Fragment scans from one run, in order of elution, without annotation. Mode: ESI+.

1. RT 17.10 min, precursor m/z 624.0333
Product m/z|Abundance
351.9588|22
393.9692|31
413.9752|39
415.9719|23
455.9841|37
475.9919|36
477.9880|77
540.0043|164
558.0153|53
622.0289|999
624.0309|33

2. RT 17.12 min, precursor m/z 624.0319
Product m/z|Abundance
331.9518|35
393.9692|35
413.9754|28
415.9740|27
455.9845|34
475.9884|37
477.9873|62
540.0052|136
541.0089|27
558.0179|68
622.0286|999
624.0347|31

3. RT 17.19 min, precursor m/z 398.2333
Product m/z|Abundance
98.9711|146
115.9591|999
116.9572|261
125.9867|149
127.9934|204
141.9594|223
142.0049|146
204.9931|156
209.0342|151
209.1578|153
212.8739|163
216.8628|146
220.8654|285
220.9184|149
238.8748|194
247.9359|228
248.8568|156
251.0712|160
258.9251|156
285.9449|199
290.8293|146
290.9751|165
292.9267|156
306.9833|153
307.9802|146
327.3212|146
391.9678|201
393.9681|168

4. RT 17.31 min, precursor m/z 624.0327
Product m/z|Abundance
393.9716|39
413.9753|31
415.9712|22
455.9844|40
475.9948|44
477.9891|62
540.0034|161
558.0132|37
622.0294|999

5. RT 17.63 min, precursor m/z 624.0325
Product m/z|Abundance
289.9423|27
331.9540|32
351.9578|22
353.9548|26
393.9702|40
413.9773|42
415.9694|40
455.9866|49
475.9945|53
477.9885|81
540.0057|183
541.0118|35
558.0167|71
622.0294|999
624.0324|32

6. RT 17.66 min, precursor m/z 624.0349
Product m/z|Abundance
331.9534|25
351.9574|24
393.9694|38
413.9752|32
415.9712|21
455.9843|35
475.9940|36
477.9874|68
540.0056|168
541.0080|31
558.0164|48
622.0291|999

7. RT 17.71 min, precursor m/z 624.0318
Product m/z|Abundance
331.9534|27
393.9683|52
413.9776|41
415.9718|27
455.9862|48
475.9928|37
477.9902|65
540.0054|181
541.0049|32
558.0157|57
622.0291|999
624.0347|31

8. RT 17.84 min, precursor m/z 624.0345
Product m/z|Abundance
289.9429|22
331.9533|23
351.9629|20
393.9698|67
413.9723|28
415.9681|32
455.9881|45
457.9835|24
475.9950|48
477.9880|77
540.0034|204
541.0012|22
558.0176|69
622.0294|999
624.0317|32

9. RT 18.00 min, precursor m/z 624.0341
Product m/z|Abundance
289.9460|32
331.9521|29
351.9564|22
393.9700|54
413.9750|31
415.9715|39
455.9865|46
475.9925|34
477.9883|77
540.0061|175
541.0054|21
558.0164|78
622.0294|999
624.0356|25

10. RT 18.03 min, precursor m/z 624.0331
Product m/z|Abundance
289.9444|31
351.9612|22
393.9717|33
413.9785|22
415.9742|25
455.9877|29
475.9924|44
477.9873|57
540.0044|151
541.0111|27
558.0169|62
622.0292|999
624.0338|27

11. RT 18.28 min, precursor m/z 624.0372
Product m/z|Abundance
125.9926|21
331.9542|26
373.9634|20
393.9689|39
413.9772|31
415.9738|43
455.9878|29
457.9812|23
475.9923|34
477.9887|56
540.0078|155
541.0092|24
558.0170|63
622.0294|999
624.0320|34

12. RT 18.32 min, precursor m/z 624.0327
Product m/z|Abundance
331.9480|29
393.9636|56
415.9669|32
455.9797|40
475.9884|37
477.9818|65
540.0019|150
541.0005|30
558.0143|52
622.0256|999
624.0297|34

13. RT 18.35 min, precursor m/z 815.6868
Product m/z|Abundance
97.1017|52
111.1164|31
163.1138|31
184.0699|999
185.0462|35
185.0708|43
207.9939|118
239.0887|31
247.2359|47
293.2827|46
339.2811|79
344.2589|33
352.2829|49
363.2986|45
376.2813|33
397.2020|31
605.5288|41
627.5063|67
629.5383|111
630.5487|128
631.5618|132
632.5574|31
633.5662|150
634.5742|58
671.6436|47
674.6657|42
675.6315|35
815.6838|52

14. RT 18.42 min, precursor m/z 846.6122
Product m/z|Abundance
109.0995|139
121.1059|81
124.0858|106
149.1237|116
151.1437|82
170.0454|109
184.0718|338
241.9248|77
265.2530|128
275.2788|84
286.9561|83
287.9452|96
296.1401|81
307.2604|78
323.3184|107
323.3459|78
339.2851|237
352.2777|164
354.2903|81
499.6823|84
605.5266|138
606.5312|95
659.5873|339
660.6012|141
661.6008|999
661.7792|110
662.6083|200
663.6038|118

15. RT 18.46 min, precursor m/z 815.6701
Product m/z|Abundance
104.1025|29
109.1016|33
111.1155|28
121.0949|25
124.9945|31
163.1367|31
184.0654|999
184.1012|24
185.0695|64
207.9919|95
265.2407|47
267.2594|43
308.2936|24
337.2631|22
339.2733|58
369.3274|24
376.2601|27
426.9146|21
476.3685|22
605.5349|25
629.5232|134
630.5289|37
631.5414|99
632.5435|43
633.5541|129
634.5515|34
673.6085|21
674.6205|25

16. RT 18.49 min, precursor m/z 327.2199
Product m/z|Abundance
97.0692|96
107.0812|152
115.9596|80
125.0559|155
129.0055|96
139.0788|86
149.0162|287
149.1286|132
163.1346|83
169.0106|117
177.0909|105
182.1057|89
187.0964|89
188.9553|86
195.1753|83
201.0955|105
202.0889|81
210.8746|122
215.8886|93
220.8586|93
222.8540|84
228.8853|81
239.1042|83
240.8686|147
243.1259|81
261.8795|206
325.2014|186
327.2197|999

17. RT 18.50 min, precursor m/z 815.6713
Product m/z|Abundance
109.0987|49
177.1573|25
184.0676|999
185.0707|76
186.0720|30
207.9933|45
265.2418|22
265.2637|24
337.2634|31
339.2754|51
341.2913|27
352.2606|25
352.2843|33
376.2650|24
605.5452|26
628.5121|36
629.5297|113
630.5339|63
631.5401|108
632.5474|66
633.5587|114
634.5638|24
815.6697|27

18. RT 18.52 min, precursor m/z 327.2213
Product m/z|Abundance
95.0822|96
105.0716|89
113.0551|83
131.0532|98
135.9217|89
136.1210|83
149.0187|292
150.0248|91
155.9705|93
165.9431|93
183.1251|96
187.2147|107
208.9520|98
217.1128|104
217.8940|88
217.9835|112
220.8612|124
229.0104|114
230.0523|107
233.8970|174
238.8707|117
249.0239|99
265.0386|129
283.1623|92
285.2664|98
288.0264|114
325.2068|150
327.2227|999

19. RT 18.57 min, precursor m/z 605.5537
Product m/z|Abundance
93.0679|49
117.0745|46
142.0300|47
187.1500|47
227.0576|52
265.2498|72
272.1324|63
301.1411|154
302.1477|100
303.1601|46
309.1812|70
321.2493|75
325.2181|63
327.2306|999
328.2360|237
329.1756|53
330.7644|46
331.2141|47
343.1221|48
345.2403|48
370.2596|47
379.1942|53
400.9374|48
479.0428|63
598.1168|48
603.4372|51
603.5280|51
605.5483|116

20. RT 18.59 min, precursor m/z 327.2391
Product m/z|Abundance
91.0606|22
95.0876|25
122.1068|24
123.0817|24
131.0873|22
136.1165|23
150.0355|24
151.1546|22
165.1333|21
170.8137|24
187.1837|22
201.0849|22
203.0855|24
213.9149|24
220.8776|42
233.9022|43
235.8982|24
238.2554|22
240.8490|24
241.2131|24
244.9016|25
245.8943|28
281.1970|29
284.2552|23
286.2864|27
325.2274|64
325.3130|23
327.2385|999

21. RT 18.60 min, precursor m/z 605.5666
Product m/z|Abundance
97.1063|40
106.1332|53
108.8805|53
109.1027|63
137.1341|51
140.1605|45
149.0855|49
184.0765|97
259.0833|43
267.2768|45
294.1970|44
301.1491|143
301.1863|57
302.1489|57
311.2669|51
325.2224|55
327.2392|999
328.2419|257
328.3076|43
363.0694|51
376.0999|42
411.9901|41
456.0291|45
467.3762|61
488.0173|43
603.5329|53
603.5714|93
605.5605|101

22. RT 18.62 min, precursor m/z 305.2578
Product m/z|Abundance
105.0743|232
107.0900|222
109.1060|156
119.0890|235
121.1050|180
131.0899|200
133.1064|167
135.1196|144
143.0896|201
145.1054|404
147.1215|211
157.1066|151
159.1220|527
160.1269|138
161.1352|166
171.1227|272
173.1355|347
179.1444|141
185.1399|166
189.1697|148
199.1517|155
200.1654|205
201.1714|999
202.1697|244
213.1725|203
269.2318|275
287.2448|574
305.2582|211

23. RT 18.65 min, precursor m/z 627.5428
Product m/z|Abundance
97.0282|85
109.1054|140
119.0836|128
187.0036|68
221.1337|71
238.0702|72
264.2764|78
284.2821|78
301.1455|172
305.2465|103
311.2479|69
321.1439|68
321.2349|99
322.2848|73
327.2328|999
328.2385|88
329.2334|91
330.2534|77
341.3077|85
350.2288|72
351.2570|81
424.9742|68
428.0901|75
477.9949|87
541.9985|104
605.5351|69
624.0602|125
625.0521|110

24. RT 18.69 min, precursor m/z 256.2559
Product m/z|Abundance
97.0654|94
105.0691|100
115.9641|145
116.1052|105
123.1067|105
126.0941|103
130.9932|159
153.0467|118
160.9727|97
162.9749|143
166.9781|103
168.0637|92
169.0728|103
171.0714|100
172.1755|100
175.1065|112
176.9781|106
179.0901|94
185.1234|132
189.1250|161
189.8692|114
190.0007|94
195.0672|106
199.1343|161
213.8784|94
230.8773|97
238.2139|92
256.2534|999

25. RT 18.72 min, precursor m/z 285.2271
Product m/z|Abundance
95.0851|107
98.9645|84
105.0739|104
107.0895|80
109.1051|124
121.1044|66
123.1206|67
135.0803|99
135.1223|99
145.1030|93
146.1069|78
157.1052|147
159.0816|88
161.0977|67
163.1155|67
165.1299|81
171.1196|129
173.1370|68
177.1280|114
183.1212|76
185.1396|87
192.8768|111
201.1328|78
203.1379|72
217.1647|84
229.1602|87
283.2133|87
285.2263|999

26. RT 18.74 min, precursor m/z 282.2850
Product m/z|Abundance
97.1009|556
111.0810|462
115.9653|618
119.0838|637
121.1016|774
131.0903|843
145.1004|787
149.0256|693
149.1334|656
150.0287|631
155.0843|500
157.1060|705
161.0965|718
169.0987|549
171.1339|443
173.0972|624
177.1324|705
185.1335|506
192.8773|524
201.1290|481
207.1283|531
228.9019|687
229.1646|693
247.2463|456
251.9168|606
265.2578|999
268.1795|575
269.2007|481

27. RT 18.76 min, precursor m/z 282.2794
Product m/z|Abundance
102.0966|470
117.9409|438
121.1017|677
130.0664|548
133.1008|651
139.1117|432
147.0838|638
149.0245|935
159.1170|658
161.1356|567
167.0899|490
169.1044|999
173.0936|767
173.1299|683
183.1231|780
192.8721|516
197.1316|580
199.1509|896
201.1321|612
208.1252|477
209.1330|522
213.1274|464
213.1642|658
225.1312|754
233.9016|470
240.1598|535
241.1654|677
282.2803|986

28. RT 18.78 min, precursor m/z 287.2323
Product m/z|Abundance
95.0824|169
105.0655|243
109.0983|164
117.0682|151
131.0842|203
133.0984|253
135.0777|194
135.1122|156
143.0847|250
147.1147|318
149.1302|163
157.0961|189
159.1134|299
161.0934|203
161.1281|164
163.1088|270
163.1439|135
171.1137|322
175.1426|229
183.1101|142
185.1279|233
187.1434|154
197.1330|141
199.1456|199
205.1535|221
269.2246|202
285.2161|399
287.2304|999

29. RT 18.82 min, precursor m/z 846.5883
Product m/z|Abundance
93.0703|75
104.1044|87
109.0981|134
112.1242|91
155.0072|125
184.0649|999
184.1647|79
185.0674|170
215.1165|115
222.0103|80
265.2404|149
266.2494|77
293.2948|111
321.3018|132
339.2729|113
352.2714|218
396.3396|120
397.3434|133
576.3990|75
605.5140|144
657.5605|97
659.5696|560
660.5725|205
661.5934|995
662.5865|391
663.5923|141
666.6216|104
844.6728|140

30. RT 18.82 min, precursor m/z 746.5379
Product m/z|Abundance
69.9672|127
111.1078|126
124.9927|120
125.0927|116
139.1082|189
151.1349|124
153.1215|137
155.0049|127
155.0584|141
184.0641|733
193.1803|122
249.1831|139
249.2302|114
263.1223|116
265.2360|276
339.2779|212
361.2443|146
377.1816|116
391.3013|152
577.4962|262
602.4860|127
603.5052|249
604.5143|350
605.5228|999
606.5363|311
606.5982|150
607.5472|201
729.4733|141

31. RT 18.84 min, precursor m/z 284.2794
Product m/z|Abundance
105.0652|629
107.0821|717
109.0962|511
115.0520|423
119.0443|359
119.0797|361
121.0968|987
123.0736|488
131.0785|376
133.0914|332
134.0900|708
135.0725|676
137.0886|488
145.0942|640
147.1109|538
159.0701|540
159.1092|455
169.0939|464
175.1400|502
183.1089|341
197.1203|435
199.1369|385
213.1491|353
225.1553|361
229.1788|364
269.2138|441
282.2066|526
284.2786|999

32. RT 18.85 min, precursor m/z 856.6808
Product m/z|Abundance
95.0805|27
107.1474|28
124.9920|49
165.0929|24
184.0312|24
184.0647|999
185.0689|71
186.1053|23
252.2659|25
280.2798|49
283.0093|102
292.1331|22
292.2873|64
293.2883|38
301.0193|24
341.9593|24
419.6930|25
426.0367|23
577.4936|34
592.4344|25
607.5342|36
658.6108|40
676.6259|27
678.6373|23
717.4710|24
774.3756|24
853.6352|29
856.6718|107

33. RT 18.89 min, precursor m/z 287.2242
Product m/z|Abundance
105.0703|145
107.0805|188
119.0801|179
121.0974|102
123.0763|194
123.1127|145
135.0749|127
143.0809|136
145.0926|181
151.1009|105
159.1098|164
160.1080|121
161.1256|99
163.1411|135
165.1186|110
175.1373|144
185.1231|115
187.1396|106
197.1236|95
201.1506|178
213.1507|90
231.1558|115
241.1773|92
259.1895|92
269.2119|136
285.2046|247
285.2837|166
287.2255|999

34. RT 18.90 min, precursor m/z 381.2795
Product m/z|Abundance
92.9798|436
97.0581|345
100.0873|388
105.0654|319
109.0965|383
111.0704|351
125.0895|383
128.1021|484
149.0529|351
151.1472|324
157.0516|313
157.0939|330
167.1357|537
177.0029|388
181.1524|393
203.0340|345
211.1343|313
214.2473|999
217.1142|319
229.1140|361
242.2464|377
247.0717|383
254.2453|425
289.2058|313
295.1140|356
309.0041|351
321.2987|919
338.3297|632

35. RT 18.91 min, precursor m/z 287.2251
Product m/z|Abundance
105.0658|180
107.0833|121
109.0946|143
121.0969|212
123.1112|135
135.0759|204
135.1115|117
143.0818|129
145.0947|160
147.0731|152
147.1108|125
157.0951|214
159.1087|235
161.1268|149
165.1197|180
166.1169|133
171.1084|130
175.1425|126
177.1188|118
185.1277|169
187.1379|170
203.1782|106
213.1525|115
217.1459|142
245.1801|152
269.2132|169
285.2061|135
287.2263|999

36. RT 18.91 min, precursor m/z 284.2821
Product m/z|Abundance
107.0822|425
109.0943|417
119.0814|455
121.0920|320
123.1164|264
133.0978|627
134.0939|310
135.0758|259
147.0764|353
157.0919|396
163.1063|272
169.0964|315
175.1448|382
181.0948|253
187.1055|264
187.1408|450
197.1232|312
199.1385|380
203.1365|272
210.1252|283
215.8802|250
227.1364|302
229.1469|509
230.8501|285
231.1554|272
259.1963|280
269.2148|353
284.2827|999

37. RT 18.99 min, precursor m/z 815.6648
Product m/z|Abundance
184.0655|999
185.0703|83
186.0653|21
207.9890|132
339.2748|51
352.2709|21
627.5014|26
628.4997|40
629.5216|79
630.5192|33
631.5391|102
632.5436|53
633.5547|84
634.5616|49
673.6267|27
815.6699|22

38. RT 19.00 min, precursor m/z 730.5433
Product m/z|Abundance
93.0758|135
109.0977|153
112.8912|131
166.1627|135
177.1567|133
184.0637|480
245.2320|198
253.2463|133
265.2339|192
275.7703|174
289.2751|162
294.2947|180
295.3000|185
307.2862|300
307.3330|133
308.2794|135
313.2749|268
327.2682|153
337.2621|280
338.2617|133
339.2729|999
340.2737|365
361.2695|135
369.3424|153
392.2710|259
448.2874|147
589.5420|133
596.3132|135

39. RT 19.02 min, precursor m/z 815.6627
Product m/z|Abundance
95.0803|25
120.9578|30
121.0968|22
124.9949|30
137.1284|23
184.0652|999
185.0676|50
186.0741|29
207.9882|214
208.9931|27
337.2559|21
338.2619|24
339.2740|64
340.2778|25
378.3955|28
605.5178|22
606.5225|20
628.5104|21
629.5247|83
631.5430|101
632.5450|49
633.5527|99
634.5598|25
812.5082|26
815.6570|34

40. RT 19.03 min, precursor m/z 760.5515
Product m/z|Abundance
97.0955|28
101.0642|29
107.0846|27
121.1020|36
124.9947|44
183.9564|27
184.0658|999
185.0680|41
223.0118|27
313.2605|33
313.2952|27
339.2793|121
340.2689|29
341.2898|44
352.2740|28
367.3093|63
368.3089|39
369.3152|34
392.2701|26
430.3117|27
577.4949|153
578.4927|66
579.5082|35
604.5057|27
605.5222|28
619.5805|37
633.4083|27
717.5056|28

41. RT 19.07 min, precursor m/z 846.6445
Product m/z|Abundance
97.0980|75
109.1020|75
121.1045|124
123.1209|108
135.1220|121
153.1287|126
184.0775|999
185.0829|212
247.2522|93
265.2605|205
334.2892|84
339.2965|140
352.2933|99
395.3598|100
397.3824|136
399.4008|98
448.9615|75
605.5284|92
605.5637|136
606.5830|86
659.6139|562
660.6166|194
660.7235|76
661.6329|678
662.6378|215
663.6338|125
666.6699|93
844.7173|114

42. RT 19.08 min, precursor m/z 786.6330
Product m/z|Abundance
95.0869|30
97.1071|26
111.1227|31
121.1091|31
123.1223|29
125.1374|28
135.1194|49
149.1345|25
151.1525|26
153.1301|32
155.0170|42
165.1681|29
184.0778|313
184.1125|34
185.0842|42
247.2455|25
264.2711|30
265.2575|119
267.2734|59
339.2979|147
340.3070|43
341.3136|63
352.2939|87
354.3047|34
603.5528|149
604.5546|59
605.5632|999
606.5679|72

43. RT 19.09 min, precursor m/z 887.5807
Product m/z|Abundance
95.0857|119
126.1031|102
147.1254|88
155.0130|181
184.0800|478
203.1849|165
241.1966|92
262.2561|95
267.2765|216
269.2289|120
283.0261|839
284.0265|92
285.0308|195
341.3122|756
342.3152|132
343.2682|142
351.2096|86
363.2783|86
605.5592|378
606.5710|136
627.5468|999
628.5563|284
629.5629|397
630.5725|161
631.5619|120
687.6486|96
885.5553|178
887.5711|183

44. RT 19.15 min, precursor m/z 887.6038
Product m/z|Abundance
107.0995|128
163.1595|104
175.1535|186
184.0816|310
189.1792|122
203.1893|344
264.1188|104
269.2393|242
283.0290|999
284.0325|114
292.3123|136
339.2993|124
341.3171|629
342.3224|140
361.2909|134
395.3315|118
478.1813|131
603.5631|111
605.5735|454
606.5782|278
625.5428|181
627.5616|977
627.6436|154
628.5609|239
629.5638|441
630.5837|220
885.5768|107
887.6093|121

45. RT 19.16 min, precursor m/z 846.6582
Product m/z|Abundance
107.0953|78
124.1267|119
127.1479|68
184.0787|999
185.0815|67
215.1373|71
265.2638|84
291.1545|70
307.3247|79
321.3184|87
339.2987|121
352.3026|125
353.3028|107
384.4046|71
565.5694|75
605.5815|146
606.5773|87
636.4181|73
658.6203|103
659.6218|408
660.6309|287
661.6393|714
662.6447|282
662.7308|74
663.6354|213
679.4819|70
844.7264|130
844.7665|104

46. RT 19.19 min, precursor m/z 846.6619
Product m/z|Abundance
111.1237|88
121.1098|99
133.0979|90
155.0124|91
165.1696|96
184.0819|999
185.0814|138
216.0341|97
233.2363|108
265.2589|132
283.0397|112
285.9702|106
338.2118|91
397.3781|150
411.3808|86
419.2802|114
605.5773|218
605.7188|91
623.8362|86
657.6062|90
658.6086|136
659.6245|783
660.6342|206
661.6440|921
662.6468|471
663.6584|191
664.6739|112
844.7346|92

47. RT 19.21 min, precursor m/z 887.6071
Product m/z|Abundance
121.1064|128
123.1233|103
184.0827|260
185.1433|87
187.1608|92
189.1733|108
199.1628|125
203.1882|247
245.2421|103
283.0339|644
292.3241|87
339.2970|102
341.3239|262
342.3241|157
395.3331|103
560.0457|90
605.5772|412
606.5787|126
607.6095|103
619.3571|87
625.5535|87
627.5595|999
628.5663|416
629.5763|392
630.5847|101
703.7117|119
885.5958|103
887.6035|95

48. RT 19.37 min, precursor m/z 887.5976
Product m/z|Abundance
91.0581|125
107.0921|248
109.1026|192
123.1174|159
129.0771|159
184.0787|249
201.1774|130
203.1825|144
264.2751|132
265.2751|126
283.0301|534
287.2473|146
297.9786|130
338.2970|142
341.3158|566
345.2920|162
443.3551|128
604.5602|130
605.5686|194
606.5660|153
627.5592|999
628.5641|547
629.5735|481
630.5765|205
631.5801|167
645.5599|166
885.5920|182
887.5895|171

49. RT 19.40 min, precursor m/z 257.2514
Product m/z|Abundance
115.9672|999
117.9625|440
119.0890|125
122.0728|143
170.9916|162
185.8856|143
186.8722|168
187.8735|158
192.8770|416
194.8707|483
202.8740|215
203.8904|207
207.8808|143
210.8865|516
212.8867|250
215.1584|135
215.8920|416
216.8968|227
217.8884|197
228.9002|258
230.8739|168
230.8949|199
232.8749|262
233.9077|360
234.9054|164
235.8960|223
236.9115|133
239.1585|205

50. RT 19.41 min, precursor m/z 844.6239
Product m/z|Abundance
109.1034|141
123.1204|146
124.9991|116
138.0540|112
151.1533|115
184.0768|870
185.0813|129
204.0974|135
208.0112|119
264.2430|107
264.2726|152
265.2668|112
339.2973|148
340.2921|145
352.2960|196
395.3597|165
397.3703|149
398.3710|182
473.3876|108
605.5493|232
655.5883|138
657.5905|265
659.6066|872
660.6118|162
661.0275|115
661.6202|999
662.6379|404
667.6457|127

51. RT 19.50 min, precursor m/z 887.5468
Product m/z|Abundance
93.0683|95
109.0999|184
147.1117|95
184.0706|192
203.1794|163
208.0803|95
219.1304|95
245.2210|104
269.2130|105
283.0108|558
284.0158|139
317.2031|99
339.2868|141
341.2975|660
342.3025|112
395.3239|96
605.5430|293
606.5446|108
607.5249|184
612.5856|120
625.4841|125
627.5219|999
628.5311|382
629.5369|657
630.5435|294
631.5511|204
703.6238|129
756.6270|95

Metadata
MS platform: maXis
Run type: blank
Method: aqueous extract, maXis
Dataset: Human dataset
